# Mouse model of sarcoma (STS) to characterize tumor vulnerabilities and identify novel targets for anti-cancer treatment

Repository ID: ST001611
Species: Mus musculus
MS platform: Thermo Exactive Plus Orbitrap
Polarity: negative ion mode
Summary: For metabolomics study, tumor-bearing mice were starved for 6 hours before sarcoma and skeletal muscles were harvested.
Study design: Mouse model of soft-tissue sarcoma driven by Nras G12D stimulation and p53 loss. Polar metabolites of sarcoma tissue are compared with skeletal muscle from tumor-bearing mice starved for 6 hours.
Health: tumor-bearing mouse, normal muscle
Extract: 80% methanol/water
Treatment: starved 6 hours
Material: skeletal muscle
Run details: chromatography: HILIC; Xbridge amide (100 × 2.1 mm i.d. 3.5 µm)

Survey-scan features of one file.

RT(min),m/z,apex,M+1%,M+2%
1.77,239.159,2.3e5,-,-
1.77,311.223,1.9e5,-,-
1.77,363.252,1.8e5,-,-
1.77,254.912,1.6e5,-,-
1.77,665.407,1.5e5,-,-
1.77,183.139,1.3e5,-,-
1.77,211.076,1.2e5,-,-
1.77,256.910,1.0e5,-,-
1.77,115.004,9.9e4,-,-
1.77,167.108,5.5e4,-,-
1.77,209.949,5.1e4,-,-
1.77,143.071,3.0e4,-,-
1.79,119.050,2.0e5,-,-
1.79,134.007,2.0e5,-,-
1.79,239.060,1.8e5,-,-
1.79,641.407,1.8e5,-,-
1.79,200.108,1.3e5,-,-
1.79,70.564,9.7e4,-,-
1.79,149.097,4.3e4,-,-
1.81,281.228,3.2e5,-,-
1.81,283.203,2.7e5,-,-
1.81,165.041,2.3e5,-,-
1.81,668.427,1.5e5,-,-
1.81,257.984,1.3e5,-,-
1.81,451.229,1.3e5,-,-
1.81,223.028,1.2e5,-,-
1.81,118.030,1.1e5,-,-
1.81,213.150,7.6e4,-,-
1.83,233.191,2.7e5,21,-
1.83,94.981,2.7e5,-,-
1.83,477.245,2.5e5,-,-
1.83,164.978,2.2e5,-,-
1.83,213.056,1.9e5,-,-
1.83,194.989,1.8e5,-,-
1.83,171.096,1.6e5,-,-
1.83,355.228,1.3e5,-,-
1.83,309.207,1.2e5,-,-
1.83,187.134,1.2e5,-,-
1.83,424.286,1.1e5,-,-
1.83,453.157,1.0e5,-,-
1.83,95.952,1.0e5,-,-
1.83,356.281,8.7e4,-,-
1.83,240.994,8.3e4,-,-
1.83,317.249,7.4e4,-,-
1.83,117.046,3.8e4,-,-
1.85,151.040,2.5e5,-,-
1.85,496.274,2.4e5,-,-
1.85,133.992,2.3e5,-,-
1.85,178.054,2.3e5,-,-
1.85,152.039,2.1e5,-,-
1.85,179.071,1.8e5,-,-
1.85,253.145,1.7e5,-,-
1.85,281.298,1.4e5,-,-
1.85,413.291,1.3e5,-,-
1.85,438.302,1.3e5,-,-
1.85,173.075,1.1e5,-,-
1.85,159.103,9.6e4,-,-
1.85,156.060,9.6e4,-,-
1.85,461.291,9.0e4,-,-
1.85,265.108,8.9e4,-,-
1.85,164.035,8.6e4,-,-
1.85,141.092,8.4e4,-,-
1.85,330.265,7.6e4,-,-
1.85,149.061,7.6e4,-,-
1.85,245.013,7.4e4,-,-
1.85,198.071,6.5e4,-,-
1.85,211.134,6.2e4,-,-
1.85,251.129,5.1e4,-,-
1.87,164.021,3.4e5,-,-
1.87,405.229,2.0e5,-,-
1.87,580.532,1.9e5,42,-
1.87,249.150,1.8e5,-,-
1.87,554.516,1.1e5,-,-
1.87,199.134,8.3e4,-,-
1.87,344.281,7.6e4,-,-
1.87,201.083,6.8e4,-,-
1.87,395.296,5.8e4,-,-
1.87,269.176,5.8e4,-,-
1.87,281.407,5.7e4,-,-
1.87,484.274,5.6e4,-,-
1.87,225.113,5.2e4,-,-
1.87,76.970,5.0e4,-,-
1.87,185.118,4.0e4,-,-
1.89,159.060,3.3e5,-,-
1.89,135.045,2.6e5,7,-
1.89,317.226,2.0e5,18,32
1.89,410.222,1.9e5,-,-
1.89,522.284,1.6e5,-,-
1.89,171.103,1.5e5,-,-
1.89,188.072,1.4e5,-,-
1.89,524.299,1.4e5,-,-
1.89,117.019,1.3e5,-,-
1.89,599.321,1.2e5,-,-
1.89,619.291,1.1e5,-,-
1.89,243.160,1.1e5,-,-
1.89,230.965,1.1e5,-,-
1.89,621.336,9.5e4,-,-
1.89,568.269,9.2e4,-,-
1.89,296.618,8.8e4,-,-
1.89,125.900,8.3e4,-,-
1.89,619.320,8.3e4,-,-
1.89,315.210,6.6e4,-,-
1.89,510.252,6.3e4,-,-
1.89,135.895,5.8e4,-,-
1.89,232.962,5.3e4,-,-
1.89,291.209,4.9e4,-,-
1.89,174.056,4.4e4,-,-
1.89,229.145,4.0e4,-,-
1.89,99.008,4.0e4,-,-
1.89,117.049,3.8e4,-,-
1.91,123.902,2.7e5,-,-
1.91,242.176,2.5e5,-,-
1.91,530.279,2.2e5,23,-
1.91,131.071,2.1e5,-,-
1.91,136.892,1.6e5,-,-
1.91,500.269,1.4e5,20,-
1.91,572.244,1.3e5,-,-
1.91,230.997,1.0e5,-,-
1.91,321.095,9.8e4,-,-
1.91,227.128,9.7e4,-,-
1.91,178.000,9.3e4,-,-
1.91,261.222,9.3e4,-,-
1.91,148.040,7.5e4,-,-
1.91,165.056,7.4e4,-,-
1.91,172.098,7.1e4,-,-
1.91,341.095,6.4e4,-,-
1.91,129.019,6.3e4,-,-
1.91,128.573,6.2e4,-,-
1.91,137.024,6.1e4,-,-
1.91,215.129,5.7e4,-,-
1.91,574.241,5.1e4,-,-
1.91,445.254,5.0e4,-,-
1.91,202.108,4.9e4,-,-
1.91,142.020,4.7e4,-,-
1.91,96.960,4.1e4,-,-
1.91,220.065,3.8e4,-,-
1.91,157.087,3.3e4,-,-
1.91,111.020,3.0e4,-,-
1.93,441.242,1.1e5,30,26
1.93,125.900,7.9e4,-,-
1.93,78.959,4.8e4,-,-
1.93,256.135,4.3e4,-,-
1.95,159.015,1.2e5,-,-
1.95,170.911,3.8e4,-,-
1.95,132.900,2.0e4,-,-
1.95,134.061,1.9e4,-,-
1.97,92.928,3.6e5,-,-
1.97,407.281,3.5e5,32,-
1.97,94.925,2.5e5,-,-
1.97,202.026,1.7e5,-,-
1.97,174.993,1.3e5,-,-
1.97,443.257,1.2e5,34,-
1.97,195.811,9.9e4,-,-
1.97,96.970,8.1e4,-,-
1.97,164.840,7.6e4,-,-
1.97,112.923,7.5e4,-,-
1.97,152.937,7.3e4,-,-
1.97,154.934,6.9e4,-,-
1.97,158.082,6.7e4,-,-
1.97,128.901,6.6e4,-,-
1.97,74.025,5.8e4,-,-
1.97,150.948,5.1e4,-,-
1.97,162.948,4.7e4,-,-
1.97,189.008,4.1e4,-,-
1.97,79.957,3.3e4,-,-
1.97,153.869,2.3e4,-,-
1.97,83.025,2.2e4,-,-
1.97,465.325,2.1e4,-,-
1.97,324.291,2.0e4,-,-
1.99,176.981,2.7e5,17,44
1.99,192.959,2.3e5,-,-
1.99,162.839,2.2e5,-,-
1.99,160.842,2.0e5,-,-
1.99,101.061,1.9e5,-,-
1.99,247.014,1.8e5,-,-
1.99,146.970,1.6e5,-,-
1.99,171.015,1.6e5,-,-
1.99,231.036,1.4e5,-,-
1.99,184.944,1.2e5,-,-
1.99,197.808,1.2e5,-,-
1.99,198.925,9.8e4,-,-
1.99,194.956,8.4e4,-,-
1.99,222.969,8.4e4,-,-
1.99,110.926,8.4e4,-,-
1.99,162.843,8.3e4,-,-
1.99,168.914,7.6e4,-,-
1.99,148.968,7.3e4,-,-
1.99,164.836,6.6e4,-,-
1.99,204.066,6.3e4,-,-
1.99,467.301,4.8e4,-,-
1.99,252.980,4.3e4,-,-
1.99,261.047,3.9e4,-,-
1.99,210.942,3.5e4,-,-
1.99,156.991,3.3e4,-,-
1.99,238.999,3.2e4,-,-
1.99,134.970,3.2e4,-,-
1.99,220.996,3.1e4,-,-
1.99,127.897,3.0e4,-,-
1.99,136.863,2.3e4,-,-
1.99,224.966,2.0e4,-,-
1.99,156.931,1.8e4,-,-
2.01,178.051,2.8e5,9,-
2.01,159.905,2.6e5,-,-
2.01,145.051,1.7e5,-,-
2.01,171.028,1.4e5,-,-
2.01,189.004,1.3e5,-,-
2.01,259.941,1.1e5,-,-
2.01,186.925,9.9e4,-,-
2.01,201.038,9.1e4,-,-
2.01,206.992,9.0e4,-,-
2.01,261.938,8.7e4,-,-
2.01,171.889,8.3e4,-,-
2.01,116.972,7.2e4,-,-
2.01,89.033,7.1e4,-,-
2.01,200.922,7.1e4,-,-
2.01,85.029,6.2e4,-,-
2.01,199.805,6.2e4,-,-
2.01,146.966,6.1e4,-,-
2.01,212.939,5.4e4,-,-
2.01,173.886,4.4e4,-,-
2.01,174.839,3.8e4,-,-
2.01,393.265,3.5e4,-,-
2.01,89.042,3.4e4,-,-
2.01,201.113,3.2e4,-,-
2.01,217.108,2.9e4,-,-
2.01,215.010,2.6e4,-,-
2.01,241.119,2.5e4,-,-
2.01,118.969,2.4e4,-,-
2.01,121.944,2.4e4,-,-
2.01,225.927,2.1e4,-,-
2.01,362.265,1.7e4,-,-
2.03,384.312,1.8e5,30,-
2.03,146.983,1.7e5,-,-
2.03,389.291,8.6e4,26,-
2.03,388.307,7.3e4,32,-
2.03,223.977,6.9e4,-,-
2.03,237.002,6.6e4,-,-
2.03,98.025,4.9e4,-,-
2.03,148.980,4.6e4,-,-
2.03,748.526,3.9e4,-,-
2.03,237.961,2.6e4,-,-
2.03,225.974,2.6e4,-,-
2.03,396.291,2.2e4,-,-
2.03,188.093,1.9e4,-,-
2.03,250.996,1.9e4,-,-
2.03,167.018,1.8e4,-,-
2.05,119.947,7.6e4,-,-
2.05,125.024,1.7e4,-,-
2.05,340.286,1.7e4,-,-
2.05,293.081,1.6e4,-,-
2.07,415.307,9.3e4,30,-
2.07,130.087,8.8e4,-,-
2.07,138.875,7.7e4,-,-
2.07,301.254,4.1e4,-,-
2.07,75.009,4.0e4,-,-
2.07,150.887,2.6e4,-,-
2.07,175.025,2.6e4,-,-
2.07,140.873,2.6e4,-,-
2.07,204.825,2.6e4,-,-
2.07,202.828,2.1e4,-,-
2.07,70.817,2.0e4,-,-
2.07,96.009,1.8e4,-,-
2.09,146.867,2.8e5,-,-
2.09,243.009,1.9e5,9,-
2.09,208.986,1.5e5,-,-
2.09,173.009,1.5e5,5,-
2.09,283.083,1.1e5,23,-
2.09,89.015,1.0e5,-,-
2.09,205.035,1.0e5,-,-
2.09,136.878,7.9e4,-,-
2.09,360.268,4.8e4,-,-
2.09,319.241,2.9e4,-,-
2.09,152.884,2.7e4,-,-
2.09,391.263,2.4e4,-,-
2.09,137.892,2.3e4,-,-
2.09,94.030,2.3e4,-,-
2.09,365.247,2.0e4,-,-
2.11,112.988,7.2e4,-,-
2.11,242.016,5.2e4,-,-
2.11,210.983,4.6e4,-,-
2.11,181.000,4.0e4,-,-
2.11,263.041,2.5e4,-,-
2.11,95.025,2.5e4,-,-
2.11,124.988,1.9e4,-,-
2.11,270.798,1.6e4,-,-
2.11,199.098,9.7e3,-,-
2.13,89.006,3.5e4,-,-
2.13,99.045,1.9e4,-,-
2.13,190.055,1.7e4,-,-
2.13,236.005,7.4e3,-,-
2.15,89.033,1.1e5,-,-
2.15,88.997,7.9e4,-,-
2.15,186.046,7.6e4,-,-
2.15,134.884,6.5e4,-,-
2.15,133.887,4.5e4,-,-
2.15,89.042,4.0e4,-,-
2.15,114.056,3.4e4,-,-
2.15,183.948,2.6e4,-,-
2.15,239.033,2.2e4,-,-
2.15,277.156,2.1e4,-,-
2.15,182.937,2.0e4,-,-
2.15,312.026,1.8e4,-,-
2.15,314.023,1.5e4,-,-
2.15,86.025,1.3e4,-,-
2.15,138.020,1.2e4,-,-
2.15,127.076,8.8e3,-,-
2.17,187.042,2.9e5,10,-
2.17,129.893,1.4e5,-,-
2.17,148.864,1.3e5,-,-
2.17,96.922,1.3e5,-,-
2.17,88.041,8.9e4,-,-
2.17,298.990,6.0e4,-,-
2.17,433.317,4.3e4,33,-
2.17,146.082,1.8e4,-,-
2.17,127.015,1.2e4,-,-
2.19,117.056,2.4e5,9,-
2.19,112.988,6.9e4,-,-
2.19,116.072,5.5e4,-,-
2.19,103.004,4.3e4,-,-
2.19,145.014,3.0e4,-,-
2.19,191.020,2.0e4,-,-
2.19,222.011,2.0e4,-,-
2.19,126.031,1.6e4,-,-
2.19,306.040,1.5e4,-,-
2.19,218.914,1.3e4,-,-
2.19,167.035,1.3e4,-,-
2.21,140.002,2.5e4,-,-
2.23,326.307,2.2e5,26,-
2.23,181.051,1.4e5,6,-
2.23,372.312,1.1e5,27,-
2.23,187.098,6.9e4,-,-
2.23,409.273,3.8e4,-,-
2.23,283.248,3.7e4,-,-
2.23,373.296,2.6e4,-,-
2.23,228.000,2.3e4,-,-
2.23,429.242,2.2e4,-,-
2.23,96.584,2.2e4,-,-
2.23,223.009,2.1e4,-,-
2.23,176.039,2.0e4,-,-
2.23,420.348,2.0e4,-,-
2.23,107.050,1.7e4,-,-
2.23,83.014,1.3e4,-,-
2.23,416.023,6.8e3,-,-
2.25,293.034,1.5e5,-,-
2.25,93.046,5.2e4,-,-
2.25,121.041,3.9e4,-,-
2.25,79.957,3.4e4,-,-
2.25,232.119,2.1e4,-,-
2.25,263.059,1.8e4,-,-
2.25,104.018,1.6e4,-,-
2.25,231.045,1.3e4,-,-
2.25,200.986,6.8e3,-,-
2.27,416.338,2.2e5,28,-
2.27,483.380,4.1e4,-,-
2.27,461.333,1.5e4,-,-
2.27,411.269,1.4e4,-,-
2.27,329.270,1.4e4,-,-
2.29,459.336,3.1e4,-,-
2.29,423.328,1.5e4,-,-
2.29,461.088,6.9e3,-,-
2.31,297.280,1.3e5,-,-
2.31,114.936,8.0e4,-,-
2.31,89.006,5.2e4,-,-
2.31,159.064,4.2e4,-,-
2.31,125.900,2.0e4,-,-
2.31,188.093,1.3e4,-,-
2.31,234.158,8.0e3,-,-
2.31,191.083,7.5e3,-,-
2.33,738.348,2.8e4,-,-
2.33,185.155,2.3e4,-,-
2.33,445.369,2.0e4,-,-
2.33,165.041,1.9e4,-,-
2.33,766.381,8.2e3,-,-
2.33,794.412,8.1e3,-,-
2.35,137.036,1.1e5,-,-
2.35,417.323,8.3e4,26,-
2.35,461.348,5.4e4,-,-
2.35,172.142,3.0e4,-,-
2.35,323.296,1.7e4,-,-
2.35,460.339,1.4e4,-,-
2.37,116.929,1.8e5,-,-
2.37,108.902,9.6e4,-,-
2.37,110.899,8.3e4,-,-
2.37,142.973,6.4e4,-,-
2.37,393.278,6.2e4,-,-
2.37,70.946,5.9e4,-,-
2.37,72.943,5.3e4,-,-
2.37,79.957,5.0e4,-,-
2.37,140.976,3.8e4,-,-
2.37,195.976,3.6e4,-,-
2.37,395.275,2.9e4,-,-
2.37,153.992,2.6e4,-,-
2.37,410.222,2.5e4,-,-
2.37,193.979,1.1e4,-,-
2.37,220.108,9.0e3,-,-
2.37,197.973,7.1e3,-,-
2.39,437.304,1.9e5,34,33
2.39,89.052,1.8e5,-,-
2.41,146.983,1.5e5,-,-
2.41,95.976,6.9e4,-,-
